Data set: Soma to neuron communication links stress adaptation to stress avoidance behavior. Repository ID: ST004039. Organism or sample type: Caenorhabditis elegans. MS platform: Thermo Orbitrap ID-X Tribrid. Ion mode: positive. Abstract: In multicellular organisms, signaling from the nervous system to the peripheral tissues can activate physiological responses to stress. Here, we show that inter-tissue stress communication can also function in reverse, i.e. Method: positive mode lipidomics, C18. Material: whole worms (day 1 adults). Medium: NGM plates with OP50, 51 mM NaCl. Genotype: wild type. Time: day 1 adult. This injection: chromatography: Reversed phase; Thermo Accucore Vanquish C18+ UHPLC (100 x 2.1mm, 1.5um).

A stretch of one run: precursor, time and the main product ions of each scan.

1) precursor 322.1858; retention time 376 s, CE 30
strong (>30%): 55.3365 73.2512 73.3890 129.1982 155.9307 298.9748

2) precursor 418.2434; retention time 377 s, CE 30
strong (>30%): 59.0604 60.0807 88.1121
medium (5-30%): 59.9422 75.0003 114.0749

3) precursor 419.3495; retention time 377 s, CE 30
strong (>30%): 59.0604 71.0855 85.1012 149.0237 419.3527
medium (5-30%): 57.0695 66.9200 88.1120 123.0414 271.1137 309.3779

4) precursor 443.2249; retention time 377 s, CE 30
strong (>30%): 59.0602 91.0300 123.0413

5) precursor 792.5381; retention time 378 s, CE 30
strong (>30%): 184.0731
medium (5-30%): 91.9097 99.0801 152.0428 185.0761 348.9289 617.5110

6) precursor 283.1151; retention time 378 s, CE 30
strong (>30%): 62.6857 96.1111 107.6292 119.7501 283.1142

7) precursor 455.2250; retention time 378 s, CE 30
strong (>30%): 59.0603
medium (5-30%): 50.9352 66.9573 152.0254 176.8431 217.1427 257.8112 349.9244

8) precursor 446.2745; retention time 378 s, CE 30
strong (>30%): 57.9989 59.0604 88.1121 94.9085 102.1284
medium (5-30%): 99.0436

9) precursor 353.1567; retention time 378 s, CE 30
strong (>30%): 90.9990 123.0800 123.1171 198.0044 293.2060 353.1522

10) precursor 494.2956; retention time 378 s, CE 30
strong (>30%): 174.9130 199.1114 246.9626 387.2107 466.4091

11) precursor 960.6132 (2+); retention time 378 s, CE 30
strong (>30%): 166.1590 942.1254 942.6213 943.1239
medium (5-30%): 202.1074 284.1855 285.1816 367.2618 385.2691 508.3486 943.6254 1700.1252 1718.1246 1719.0867

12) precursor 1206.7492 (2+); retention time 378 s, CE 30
strong (>30%): 166.1593 216.1229 285.1797 298.2009 1206.7490
medium (5-30%): 202.1076 367.2587 485.2835 499.3021 581.3808 674.9238 999.6511 1100.1967 1100.6946

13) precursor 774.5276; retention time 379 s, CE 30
strong (>30%): 184.0733
medium (5-30%): 120.0429 185.0779 252.0525 293.2131 599.4995 633.5096

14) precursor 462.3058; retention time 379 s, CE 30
strong (>30%): 59.0605 88.1121 99.0439 102.1275
medium (5-30%): 100.8587

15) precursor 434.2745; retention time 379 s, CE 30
strong (>30%): 59.0602 74.0961 88.1118 97.0648 109.0642 115.0755 156.0825 420.8434
medium (5-30%): 148.1826 177.8123

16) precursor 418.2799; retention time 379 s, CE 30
strong (>30%): 59.0604 74.0963 88.1122 102.1282

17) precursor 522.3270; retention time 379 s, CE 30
strong (>30%): 74.1928 88.1113 94.3006 124.4622 249.8693

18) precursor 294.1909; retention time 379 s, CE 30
strong (>30%): 67.2908 70.0616 71.1162 72.3784 164.1897

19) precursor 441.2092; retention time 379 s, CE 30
strong (>30%): 80.0310 81.0698 341.8474 386.9764

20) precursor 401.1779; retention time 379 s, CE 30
strong (>30%): 59.0605 88.1119 98.0771 146.9587 212.7720 306.8120

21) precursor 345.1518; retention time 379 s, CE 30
strong (>30%): 65.0226 88.1122 193.9404 224.2290

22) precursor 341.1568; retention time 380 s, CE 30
strong (>30%): 62.9608 71.0935 109.0656 149.9496 195.1587 209.0779 218.1971

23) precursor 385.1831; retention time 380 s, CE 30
strong (>30%): 59.0601 88.1118 123.0412 322.8538

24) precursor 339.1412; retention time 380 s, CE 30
strong (>30%): 83.0854 169.8903 260.9169 339.1366

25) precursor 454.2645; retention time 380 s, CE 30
strong (>30%): 54.9463 62.8103 63.5950 117.7411 296.5183 347.3936

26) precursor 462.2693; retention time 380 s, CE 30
strong (>30%): 88.1117 99.0439 159.0652 400.1404

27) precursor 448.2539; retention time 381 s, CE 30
strong (>30%): 88.1118
medium (5-30%): 55.4024 59.0603 97.0644 100.5032 118.6652 130.4239 151.4408

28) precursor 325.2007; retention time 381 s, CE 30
strong (>30%): 51.8845 52.5876 53.6492 62.2288 88.9743 121.1011 123.0806 126.2646

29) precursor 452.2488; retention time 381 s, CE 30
strong (>30%): 88.1121 89.0596 89.9099 133.8242 135.0861 239.1495 362.4159 402.1349

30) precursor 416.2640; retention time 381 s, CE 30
strong (>30%): 88.1121 102.1278 157.9131 223.8291 259.7471

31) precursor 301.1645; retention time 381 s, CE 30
strong (>30%): 109.0315 184.0706 193.9119 279.2162

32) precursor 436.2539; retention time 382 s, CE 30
strong (>30%): 149.0234
medium (5-30%): 71.0853 130.0437 167.0333 213.0177

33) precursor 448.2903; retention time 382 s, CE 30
strong (>30%): 88.1117
medium (5-30%): 73.8602 77.6074 110.2007 252.6840 266.7514

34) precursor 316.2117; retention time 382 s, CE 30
strong (>30%): 102.0912 105.8463 111.0441 316.2137

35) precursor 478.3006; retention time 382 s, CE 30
strong (>30%): 88.1119
medium (5-30%): 54.4751 59.0603 78.6544 97.0644 135.2764 367.5205

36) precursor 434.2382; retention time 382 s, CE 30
strong (>30%): 67.8898 74.0964 88.1122 97.0650

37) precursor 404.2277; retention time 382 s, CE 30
strong (>30%): 88.1120
medium (5-30%): 74.0965 97.0651 98.0132

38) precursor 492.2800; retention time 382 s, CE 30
strong (>30%): 88.1120 97.0646 99.0446 102.1277 115.0733 150.8278 475.9687

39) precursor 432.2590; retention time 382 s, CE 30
strong (>30%): 74.0964 88.1122
medium (5-30%): 61.0177 101.8839 167.1545 248.9885 277.9870

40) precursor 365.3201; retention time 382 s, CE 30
strong (>30%): 59.0604 78.0230 97.0644 169.1827 180.1121 288.0207

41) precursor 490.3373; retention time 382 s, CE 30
strong (>30%): 59.0603 88.1121 323.3091
medium (5-30%): 63.0298 227.7811

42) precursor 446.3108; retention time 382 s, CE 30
strong (>30%): 88.1119
medium (5-30%): 59.0604 84.9319 85.9963 102.1278 127.9299

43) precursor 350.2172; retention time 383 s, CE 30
strong (>30%): 62.2406 63.5036 74.7861 76.8706 135.6402 231.1678

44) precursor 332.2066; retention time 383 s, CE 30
strong (>30%): 80.1001 80.1059 88.1120 242.2258

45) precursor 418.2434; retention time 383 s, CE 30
strong (>30%): 71.9995 88.1120 188.1499 382.3935

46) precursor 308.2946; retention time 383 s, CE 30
strong (>30%): 308.2948
medium (5-30%): 107.8593 115.0134 219.1047 297.3571

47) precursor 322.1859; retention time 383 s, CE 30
strong (>30%): 52.9860 66.2054 85.2260 109.1245 219.6724

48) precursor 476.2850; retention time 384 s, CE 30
strong (>30%): 59.0603 88.1121 92.0664 99.0435 102.1276 151.8631 326.6968 329.1499

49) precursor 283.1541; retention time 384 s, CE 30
strong (>30%): 174.1683 283.1538

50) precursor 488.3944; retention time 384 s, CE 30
strong (>30%): 59.0603 88.1121 207.9353 215.0751 220.1933 376.2145 415.2226

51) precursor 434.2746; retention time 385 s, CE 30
strong (>30%): 74.0963 88.1119 97.0645 101.0594 293.1936 409.4273
medium (5-30%): 340.0440

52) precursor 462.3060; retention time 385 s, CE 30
strong (>30%): 65.9511 88.1119 97.0646 99.0444 102.1276 111.1167 115.0758 123.0800 155.9448 161.0951 402.2569

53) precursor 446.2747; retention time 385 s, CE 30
strong (>30%): 88.1121
medium (5-30%): 72.9633 77.3584 120.1122 134.5464

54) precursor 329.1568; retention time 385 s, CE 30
strong (>30%): 74.9557 120.0337 134.0500 190.0459 255.1204

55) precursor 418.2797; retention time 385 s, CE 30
strong (>30%): 88.1119 97.0644 357.3054
medium (5-30%): 57.0335 61.9318 81.0532 191.0428

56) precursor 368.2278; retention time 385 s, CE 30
strong (>30%): 70.8510 86.6517 105.2401

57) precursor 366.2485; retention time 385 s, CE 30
strong (>30%): 55.8288 64.2610 109.1010 167.8551 360.1730

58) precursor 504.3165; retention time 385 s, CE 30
strong (>30%): 53.9874 88.1121 88.8978 112.9509
medium (5-30%): 53.9272 132.8398

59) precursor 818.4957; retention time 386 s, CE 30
strong (>30%): 184.0731
medium (5-30%): 185.0772 645.4879
weak (<5%): 86.0962 91.0540 93.0698 95.0854 117.0703 119.0859 121.1010 145.1014 201.1635 250.9462 361.2751

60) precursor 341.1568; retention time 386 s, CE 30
strong (>30%): 77.3626 83.1618 87.7964 97.7982 98.4513 115.2730 140.3030 209.0781 341.1547

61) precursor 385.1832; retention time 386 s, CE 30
strong (>30%): 59.0607 81.9704 88.1116 109.0649 123.0416 123.0805 137.0575 252.2704 255.1211 276.1490

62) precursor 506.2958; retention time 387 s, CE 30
strong (>30%): 88.1120 413.6710
medium (5-30%): 58.9443 97.0650 123.0799

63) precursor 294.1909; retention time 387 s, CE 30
strong (>30%): 51.3093 67.1259 169.5027 207.0127

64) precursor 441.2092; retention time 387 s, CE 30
strong (>30%): 50.1723 72.1620 77.5414 109.1009 123.0411 237.4972

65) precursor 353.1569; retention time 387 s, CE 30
strong (>30%): 71.5076 96.6949 193.0849 353.1564

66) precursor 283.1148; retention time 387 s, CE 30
strong (>30%): 77.9869 136.1610 141.1841 283.1132

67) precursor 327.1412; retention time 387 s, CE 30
strong (>30%): 51.5745 178.9337

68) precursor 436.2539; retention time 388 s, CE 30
strong (>30%): 149.0234
medium (5-30%): 167.0339 227.2105 270.8459 316.0072 398.7859 416.3368

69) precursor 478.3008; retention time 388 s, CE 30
strong (>30%): 88.1119
medium (5-30%): 78.1757 99.8559 125.1767 133.6773 212.0235

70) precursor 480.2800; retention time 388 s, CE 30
strong (>30%): 54.0187 59.9167 81.4066 248.2599

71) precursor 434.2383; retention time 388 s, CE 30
strong (>30%): 113.1362 116.7058 125.5984

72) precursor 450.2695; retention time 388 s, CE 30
strong (>30%): 59.0433 73.0852 88.1120 99.0443 359.6880 377.4071 405.0976 438.4853

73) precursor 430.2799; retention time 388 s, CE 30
strong (>30%): 88.1122 92.0667 308.0706 325.2918

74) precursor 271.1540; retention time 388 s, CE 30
strong (>30%): 53.6312 54.7416 75.8534 82.2613 120.5626 191.1759 246.4985 249.9692

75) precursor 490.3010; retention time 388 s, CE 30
strong (>30%): 85.7469 88.1119 121.5170 146.0965 155.3881 297.8732

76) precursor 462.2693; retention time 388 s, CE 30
strong (>30%): 88.1121 117.8461 159.0656 217.1836 266.0990

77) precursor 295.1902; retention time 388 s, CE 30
strong (>30%): 70.2802 72.7504 81.6679

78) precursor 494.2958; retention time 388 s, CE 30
strong (>30%): 54.1929 140.6864 163.1594 197.2949

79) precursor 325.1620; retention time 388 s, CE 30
strong (>30%): 53.8287 62.7876 64.5407 136.5496 174.9387 310.3701

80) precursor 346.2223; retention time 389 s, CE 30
strong (>30%): 101.0595 102.1036 104.1109 113.0593 119.0873 148.8599 191.1257

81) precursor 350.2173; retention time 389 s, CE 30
strong (>30%): 61.7042 73.4926 91.5237 100.8736 109.6740 153.0814 183.5378

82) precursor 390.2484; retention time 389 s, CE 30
strong (>30%): 149.0234
medium (5-30%): 71.9618 78.8983 88.1119 110.8865 120.9336 168.9741 286.2648 302.2001

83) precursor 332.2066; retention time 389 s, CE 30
strong (>30%): 62.5344 72.0695 72.3343 80.7416 81.2009 88.1858 308.6271 329.5028

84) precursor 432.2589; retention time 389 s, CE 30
strong (>30%): 88.1119 146.8973 195.2254 264.0323 340.9249 341.1770 347.0686

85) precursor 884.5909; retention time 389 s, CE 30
strong (>30%): 184.0731
weak (<5%): 826.5368

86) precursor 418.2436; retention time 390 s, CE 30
strong (>30%): 84.1638 124.7515 269.6324

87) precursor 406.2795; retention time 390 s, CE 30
strong (>30%): 85.7092 123.9781 156.2398 157.5119

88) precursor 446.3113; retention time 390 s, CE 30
strong (>30%): 53.0580 78.7748 91.4346 180.1010 191.4851 405.5728 413.5564

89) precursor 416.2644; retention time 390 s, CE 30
strong (>30%): 75.6279 109.0160 117.5301 144.3808 153.4827 196.3917 230.2085 355.3967

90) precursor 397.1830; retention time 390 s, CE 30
strong (>30%): 54.2919 66.4805 105.1404 137.9541 143.6114 144.7719 229.2981

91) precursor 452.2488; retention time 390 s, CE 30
strong (>30%): 103.6902 119.2540 199.5327 363.3152
